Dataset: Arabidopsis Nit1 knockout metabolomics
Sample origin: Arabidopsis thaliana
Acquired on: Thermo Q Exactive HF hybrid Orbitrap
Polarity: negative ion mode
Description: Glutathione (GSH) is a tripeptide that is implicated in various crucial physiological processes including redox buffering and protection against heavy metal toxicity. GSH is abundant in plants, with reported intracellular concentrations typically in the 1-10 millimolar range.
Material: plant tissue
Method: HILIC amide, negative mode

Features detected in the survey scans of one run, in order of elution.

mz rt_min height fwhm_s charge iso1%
185.0172 0.99 6.0e5 2 - -
120.0556 0.99 4.3e5 2 - -
118.0399 0.99 4.0e5 6 1 10
365.2365 0.99 2.4e5 2 - -
217.0615 0.99 2.1e5 2 - -
307.1950 1.00 9.1e5 2 1 16
325.1844 1.00 5.4e5 6 1 21
267.1240 1.00 4.4e5 2 - -
351.2211 1.00 4.2e5 2 - -
315.2541 1.00 3.0e5 2 1 18
109.0395 1.00 2.8e5 1 - -
162.0408 1.01 2.1e6 2 1 6
134.0349 1.01 9.3e5 3 1 6
239.0924 1.01 6.5e5 2 - -
151.1119 1.01 6.0e5 2 - -
148.0506 1.01 4.3e5 3 1 7
101.9325 1.01 2.6e5 5 - -
161.0459 1.01 2.4e5 2 - -
146.0350 1.01 2.4e5 3 - -
123.0552 1.01 2.0e5 3 - -
181.0499 1.01 3.0e6 2 1 10
337.2057 1.01 1.9e6 2 1 17
195.1021 1.01 6.5e5 2 1 11
112.9845 1.01 4.5e5 4 - -
226.1082 1.01 3.0e5 2 - -
287.2230 1.01 2.8e5 2 - -
135.0189 1.01 2.7e5 2 - -
109.0395 1.02 2.0e6 2 1 7
279.1636 1.02 1.4e6 2 1 14
138.0186 1.02 8.6e5 2 - -
116.9274 1.02 5.6e5 2 - -
98.0234 1.02 4.0e5 2 1 6
108.0191 1.02 3.9e5 2 - -
323.1899 1.02 3.8e5 2 - -
268.9430 1.02 3.1e5 2 - -
120.0192 1.02 2.8e5 2 - -
95.0238 1.03 2.7e6 2 1 4
122.0348 1.03 2.6e6 2 - -
184.0509 1.03 2.0e6 2 1 9
106.0399 1.03 1.4e6 2 1 7
428.0923 1.03 1.2e6 2 1 22
206.9964 1.03 5.5e5 2 - -
157.0398 1.03 4.0e5 2 - -
69.0081 1.03 2.8e5 2 - -
309.1743 1.04 2.1e6 2 1 15
84.9853 1.04 1.6e6 2 - -
264.8300 1.04 1.1e6 1 - -
221.0453 1.04 7.8e5 2 - -
241.8234 1.04 4.5e5 1 - -
186.9030 1.04 2.2e5 2 - -
156.0307 1.04 2.1e5 2 - -
92.0242 1.05 6.1e5 3 - -
395.2473 1.05 2.4e5 2 1 17
174.0552 1.05 2.2e5 2 - -
121.0283 1.06 2.3e6 1 1 8
224.0925 1.06 8.3e5 2 - -
285.8409 1.06 5.8e5 3 - -
200.8805 1.06 4.6e5 4 - -
227.8653 1.06 3.8e5 3 - -
201.8760 1.06 3.0e5 4 - -
213.0037 1.06 2.6e5 2 - -
158.9239 1.06 1.4e6 1 - -
138.9395 1.06 1.2e6 3 - -
381.2319 1.06 8.9e5 2 1 22
158.9001 1.06 7.3e5 3 1 6
251.1323 1.06 6.7e5 2 1 12
154.9136 1.06 3.4e5 3 - -
155.9056 1.06 3.2e5 3 1 6
142.9522 1.06 3.0e5 4 - -
295.1585 1.06 2.7e5 2 - -
244.9091 1.06 2.2e5 3 - -
178.8797 1.07 2.6e6 5 1 2
311.1689 1.07 9.1e5 2 1 18
367.2160 1.07 3.7e5 2 - -
162.9815 1.08 4.5e5 2 - -
118.9914 1.08 4.1e5 2 - -
169.0134 1.08 3.7e5 2 - -
353.2005 1.09 1.2e6 2 1 18
191.0490 1.09 1.2e6 2 - -
440.0659 1.09 9.0e5 2 1 21
231.0508 1.09 6.9e5 2 1 9
184.0509 1.09 5.5e5 2 - -
147.0475 1.09 4.3e5 2 - -
61.9870 1.10 3.2e6 3 - -
264.8299 1.10 1.9e6 2 - -
206.8542 1.10 9.5e5 5 - -
241.8234 1.10 8.7e5 2 - -
266.8266 1.10 8.0e5 2 - -
243.8204 1.10 6.2e5 2 - -
425.2583 1.10 4.6e5 2 - -
208.8507 1.10 3.6e5 5 - -
299.0344 1.10 2.7e5 2 - -
235.0545 1.10 2.6e5 2 - -
126.9039 1.10 2.5e5 3 - -
337.0932 1.10 2.2e5 2 - -
297.1531 1.10 2.2e5 4 1 14
339.2654 1.10 2.3e6 2 1 21
107.0239 1.10 1.5e6 2 1 6
402.2612 1.10 3.9e5 2 1 24
129.0182 1.10 3.9e5 3 - -
